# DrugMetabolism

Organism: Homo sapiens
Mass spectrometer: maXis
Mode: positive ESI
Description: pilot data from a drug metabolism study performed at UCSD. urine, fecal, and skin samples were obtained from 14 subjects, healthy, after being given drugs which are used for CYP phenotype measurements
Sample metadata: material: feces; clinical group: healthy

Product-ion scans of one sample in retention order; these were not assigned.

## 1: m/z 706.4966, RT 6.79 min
# ++++ [above 70% of base peak]
117.087, 365.145
# +++ [30-70%]
111.035, 157.118, 166.123, 204.152, 232.125, 252.147, 310.860, 337.104, 389.228, 697.496, 701.300, 704.242

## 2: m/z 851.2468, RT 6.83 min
# ++++ [above 70% of base peak]
355.070
# +++ [30-70%]
371.099, 372.098, 445.119
# ++ [10-30%]
223.065, 281.049, 297.086, 299.062, 356.071, 357.066, 359.022, 429.087, 430.083, 447.122

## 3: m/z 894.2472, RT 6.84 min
# ++++ [above 70% of base peak]
355.073, 371.099
# +++ [30-70%]
299.062, 356.067, 359.035, 372.105, 429.086, 445.125
# ++ [10-30%]
239.097, 281.054, 285.011, 297.084, 373.099, 519.142

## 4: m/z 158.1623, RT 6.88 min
# ++++ [above 70% of base peak]
133.971
# +++ [30-70%]
92.943, 115.961, 116.962, 117.957, 135.964, 139.919

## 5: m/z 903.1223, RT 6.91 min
# ++++ [above 70% of base peak]
903.120
# ++ [10-30%]
900.137, 901.143
# + [below 10%]
85.060, 249.140, 281.171, 314.157, 337.113, 447.314, 485.663, 736.014, 827.416, 856.917, 900.630

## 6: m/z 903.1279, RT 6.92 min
# ++++ [above 70% of base peak]
903.126
# ++ [10-30%]
900.148
# + [below 10%]
81.023, 84.087, 175.131, 229.148, 247.024, 329.197, 430.089, 563.382, 679.459, 869.497, 879.157, 901.376

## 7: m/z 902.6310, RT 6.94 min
# ++++ [above 70% of base peak]
902.622
# ++ [10-30%]
900.143, 900.635
# + [below 10%]
215.138, 235.163, 259.849, 273.257, 338.168, 505.336, 574.798, 677.881, 795.528, 863.047, 899.976

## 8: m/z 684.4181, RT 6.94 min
# ++++ [above 70% of base peak]
625.378
# +++ [30-70%]
626.388
# ++ [10-30%]
118.090, 137.102, 175.132, 233.170, 234.182, 337.160, 366.135, 366.164, 483.352, 513.273, 569.330
# + [below 10%]
99.079

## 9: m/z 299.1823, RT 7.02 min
# ++++ [above 70% of base peak]
299.182
# ++ [10-30%]
224.961, 253.169
# + [below 10%]
135.982, 149.023, 234.899, 239.126, 253.051, 253.970, 259.098, 260.164, 279.249, 293.993, 297.130

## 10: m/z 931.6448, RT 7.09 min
# ++++ [above 70% of base peak]
931.636
# ++ [10-30%]
929.658
# + [below 10%]
231.197, 261.131, 279.015, 456.336, 501.065, 591.193, 648.188, 650.186, 735.734, 833.030, 927.596, 929.166

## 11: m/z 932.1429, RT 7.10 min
# ++++ [above 70% of base peak]
932.146
# ++ [10-30%]
929.165, 929.683
# + [below 10%]
84.051, 215.153, 361.826, 362.134, 803.011, 866.116, 908.527, 921.645, 930.200, 930.517, 930.635

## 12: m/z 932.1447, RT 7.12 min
# ++++ [above 70% of base peak]
932.146
# ++ [10-30%]
930.176
# + [below 10%]
157.123, 268.858, 337.819, 338.108, 339.131, 589.187, 734.379, 878.047, 887.957, 927.261, 929.664, 930.055

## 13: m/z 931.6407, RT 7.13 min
# ++++ [above 70% of base peak]
931.639
# ++ [10-30%]
186.125, 929.163, 929.655
# + [below 10%]
117.088, 320.743, 360.267, 406.814, 439.353, 517.181, 535.312, 846.528, 867.113, 928.904

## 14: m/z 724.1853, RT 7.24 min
# ++++ [above 70% of base peak]
608.394, 663.454
# +++ [30-70%]
551.335, 607.391, 664.456
# ++ [10-30%]
99.074, 119.952, 193.109, 228.815, 232.113, 233.180, 495.259, 507.717, 607.563

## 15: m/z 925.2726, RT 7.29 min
# ++++ [above 70% of base peak]
371.100
# +++ [30-70%]
355.066, 372.103, 429.086, 431.090, 445.121
# ++ [10-30%]
297.076, 300.065, 356.072, 360.024, 373.099, 430.094, 447.118, 577.122

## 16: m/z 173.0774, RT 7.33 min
# ++++ [above 70% of base peak]
173.079
# ++ [10-30%]
133.928
# + [below 10%]
92.900, 131.932, 144.004, 151.937, 157.069, 167.948

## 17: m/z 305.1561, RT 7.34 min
# ++++ [above 70% of base peak]
305.156
# ++ [10-30%]
252.900, 280.896
# + [below 10%]
76.996, 117.959, 192.854, 219.988, 254.897, 262.882, 264.827, 279.914, 281.893, 282.872, 303.155

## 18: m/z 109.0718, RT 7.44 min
# ++++ [above 70% of base peak]
109.072
# ++ [10-30%]
100.116
# + [below 10%]
100.690
